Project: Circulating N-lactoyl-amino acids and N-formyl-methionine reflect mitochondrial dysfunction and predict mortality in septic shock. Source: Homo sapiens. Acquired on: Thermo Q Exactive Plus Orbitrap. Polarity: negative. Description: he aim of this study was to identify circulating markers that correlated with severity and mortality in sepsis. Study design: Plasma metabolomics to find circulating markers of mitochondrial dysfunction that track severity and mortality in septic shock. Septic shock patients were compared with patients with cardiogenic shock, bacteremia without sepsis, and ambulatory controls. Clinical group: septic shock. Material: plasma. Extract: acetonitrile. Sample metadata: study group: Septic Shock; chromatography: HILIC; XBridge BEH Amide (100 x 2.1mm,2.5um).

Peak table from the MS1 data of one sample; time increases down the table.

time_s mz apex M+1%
195 151.113 7.1e4 -
195 342.078 6.8e4 -
195 336.160 6.7e4 -
195 302.065 6.3e4 -
195 258.992 6.2e4 -
195 373.102 6.2e4 -
195 221.053 6.1e4 -
195 400.692 5.9e4 -
195 386.715 5.9e4 -
195 279.099 5.8e4 -
195 277.096 5.6e4 -
195 172.062 5.5e4 -
195 402.689 5.4e4 -
195 182.046 5.4e4 -
195 330.754 5.4e4 -
195 488.193 5.3e4 -
195 315.164 4.8e4 -
195 442.677 4.6e4 -
195 315.136 4.5e4 -
195 442.142 4.4e4 -
195 273.038 4.4e4 -
195 249.088 4.2e4 -
195 202.961 4.0e4 -
195 446.671 3.8e4 -
195 240.028 3.7e4 -
195 462.645 3.5e4 -
195 466.253 3.4e4 -
195 132.954 3.4e4 -
195 518.606 3.3e4 -
196 176.039 4.6e5 -
196 113.049 2.1e5 -
196 115.004 1.9e5 -
196 188.093 1.4e5 -
196 275.036 1.2e5 -
196 167.108 9.6e4 -
196 175.001 8.7e4 -
196 243.028 7.2e4 -
196 433.236 5.9e4 -
196 134.897 5.8e4 -
196 184.005 5.8e4 -
196 267.135 5.7e4 -
196 217.012 5.6e4 -
196 166.835 5.6e4 -
196 208.062 5.1e4 -
196 171.832 5.0e4 -
196 241.031 4.4e4 -
196 122.036 3.6e4 -
196 186.002 3.5e4 -
196 347.038 3.4e4 -
196 303.068 3.4e4 -
197 195.103 7.0e5 14
197 245.061 6.4e5 11
197 190.054 4.2e5 9
197 220.971 3.6e5 -
197 163.040 2.2e5 -
197 197.046 1.2e5 -
197 292.071 1.2e5 -
197 149.025 8.9e4 -
197 90.010 7.0e4 -
197 259.040 6.9e4 -
197 151.040 6.6e4 -
197 495.297 6.2e4 -
197 172.098 6.1e4 -
197 214.997 6.1e4 -
197 199.002 6.0e4 -
197 334.118 5.6e4 -
197 134.037 5.4e4 -
197 277.033 5.0e4 -
197 199.007 5.0e4 -
197 280.083 4.5e4 -
197 257.176 4.0e4 -
197 92.958 4.0e4 -
197 136.052 3.4e4 -
198 330.919 5.3e5 23
198 315.042 4.0e5 -
198 528.264 2.7e5 26
198 312.909 2.6e5 27
198 276.978 2.5e5 -
198 135.045 2.4e5 -
198 267.109 1.5e5 -
198 329.923 1.4e5 -
198 132.868 1.2e5 -
198 299.025 9.8e4 -
198 278.975 9.7e4 -
198 250.982 8.5e4 -
198 277.090 8.1e4 -
198 311.912 6.8e4 -
198 112.896 5.3e4 -
198 170.082 4.7e4 -
198 277.978 4.3e4 -
198 337.168 4.3e4 -
198 162.013 4.3e4 -
198 119.050 4.2e4 -
198 220.062 4.0e4 -
198 398.154 4.0e4 -
198 275.935 3.2e4 -
199 164.058 5.7e5 8
199 254.939 2.0e5 -
199 200.035 1.5e5 -
199 234.931 1.3e5 -
